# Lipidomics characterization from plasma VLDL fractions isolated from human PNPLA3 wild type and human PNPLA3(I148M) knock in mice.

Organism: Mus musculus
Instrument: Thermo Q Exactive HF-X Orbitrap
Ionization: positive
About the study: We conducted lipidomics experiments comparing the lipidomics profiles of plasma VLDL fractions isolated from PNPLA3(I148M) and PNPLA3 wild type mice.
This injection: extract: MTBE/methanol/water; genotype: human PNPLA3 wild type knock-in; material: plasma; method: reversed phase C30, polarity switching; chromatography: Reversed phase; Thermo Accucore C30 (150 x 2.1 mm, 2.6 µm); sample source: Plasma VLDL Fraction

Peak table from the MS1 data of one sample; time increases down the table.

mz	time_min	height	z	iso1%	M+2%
313.9963	20.99	1.7e5	-	-	-
865.7268	21.00	6.0e5	1	63	-
376.3187	21.00	4.5e5	-	-	-
986.8902	21.00	2.9e5	-	-	-
551.2410	21.00	2.4e5	-	-	-
989.8644	21.00	2.4e5	1	60	-
453.3983	21.00	1.9e5	-	-	-
337.2345	21.00	1.8e5	-	-	-
851.6801	21.02	1.1e6	1	58	20
517.2567	21.02	4.0e5	-	-	-
759.6732	21.02	2.9e5	-	-	-
406.3112	21.02	2.5e5	-	-	-
839.7110	21.02	2.2e5	-	-	-
269.1972	21.02	2.2e5	-	-	-
686.4399	21.02	1.9e5	-	-	-
369.2980	21.03	2.3e5	-	-	-
215.1755	21.03	2.1e5	-	-	-
409.1982	21.03	1.8e5	-	-	-
231.1199	21.03	1.8e5	-	-	-
760.6682	21.05	4.6e5	-	-	-
739.5740	21.05	2.7e5	-	-	-
945.7319	21.05	2.7e5	1	81	-
956.7753	21.05	2.2e5	-	-	-
702.5368	21.05	2.0e5	-	-	-
341.1570	21.05	1.8e5	-	-	-
477.4783	21.05	1.7e5	-	-	-
705.6392	21.06	4.9e5	-	-	-
1077.9319	21.06	3.4e5	1	56	-
231.1954	21.06	3.0e5	-	-	-
231.2024	21.06	2.2e5	-	-	-
1052.9196	21.06	1.9e5	-	-	-
204.1595	21.06	1.9e5	-	-	-
231.4464	21.06	1.8e5	-	-	-
327.1778	21.06	1.7e5	-	-	-
301.1262	21.08	2.0e5	-	-	-
331.2094	21.08	1.7e5	-	-	-
715.6069	21.09	4.2e5	-	-	-
224.6917	21.09	3.4e5	-	-	-
919.7167	21.09	3.2e5	-	-	-
224.9427	21.09	2.2e5	-	-	-
213.1711	21.09	1.9e5	-	-	-
390.2979	21.11	2.9e5	-	-	-
224.6982	21.12	2.4e5	-	-	-
717.7243	21.12	2.1e5	-	-	-
452.3948	21.13	6.6e5	-	-	-
569.5416	21.13	4.8e5	-	-	-
295.2489	21.13	2.8e5	-	-	-
351.3298	21.13	2.8e5	-	-	-
268.1022	21.13	2.7e5	-	-	-
903.8477	21.15	9.7e5	-	-	-
827.7847	21.15	7.3e5	-	-	-
645.6656	21.15	4.6e5	-	-	-
689.6921	21.15	4.3e5	-	-	-
617.6346	21.15	4.2e5	-	-	-
927.8644	21.15	3.0e5	-	-	-
265.1269	21.15	2.9e5	-	-	-
453.3251	21.15	1.9e5	-	-	-
897.8401	21.16	1.1e6	-	-	-
833.7470	21.16	1.1e6	-	-	-
243.1091	21.16	5.1e5	-	-	-
830.2396	21.16	4.9e5	-	-	-
226.1913	21.16	4.5e5	-	-	-
921.8146	21.16	4.4e5	-	-	-
309.2278	21.16	3.0e5	-	-	-
345.1884	21.16	3.0e5	-	-	-
455.3774	21.16	2.7e5	-	-	-
896.8414	21.18	9.1e5	-	-	-
936.8024	21.18	7.1e5	-	-	-
751.5181	21.18	6.3e5	-	-	-
256.1756	21.18	4.9e5	-	-	-
339.0515	21.18	4.6e5	-	-	-
244.1656	21.18	4.5e5	-	-	-
354.3366	21.18	4.3e5	-	-	-
849.7264	21.18	4.2e5	-	-	-
512.3010	21.18	3.7e5	-	-	-
637.6247	21.18	3.1e5	-	-	-
338.2174	21.18	2.2e5	-	-	-
224.9343	21.19	6.6e5	-	-	-
215.1140	21.19	6.3e5	-	-	-
257.1244	21.19	5.4e5	-	-	-
221.1398	21.19	4.4e5	-	-	-
288.2532	21.19	4.2e5	-	-	-
243.1452	21.19	3.9e5	-	-	-
713.6563	21.19	3.2e5	-	-	-
956.8308	21.19	3.1e5	-	-	-
540.4473	21.19	2.7e5	-	-	-
268.1395	21.19	2.7e5	-	-	-
953.8280	21.21	8.3e5	1	51	-
225.4463	21.21	6.4e5	-	-	-
774.6922	21.21	6.3e5	-	-	-
603.5347	21.21	5.4e5	-	-	-
893.7923	21.21	3.9e5	-	-	-
748.5250	21.21	3.6e5	-	-	-
223.1918	21.21	3.4e5	-	-	-
212.1396	21.21	2.7e5	-	-	-
225.2022	21.22	7.4e5	-	-	-
225.4528	21.22	4.7e5	-	-	-
229.1993	21.22	4.2e5	-	-	-
679.6361	21.22	3.4e5	-	-	-
211.1805	21.22	3.3e5	-	-	-
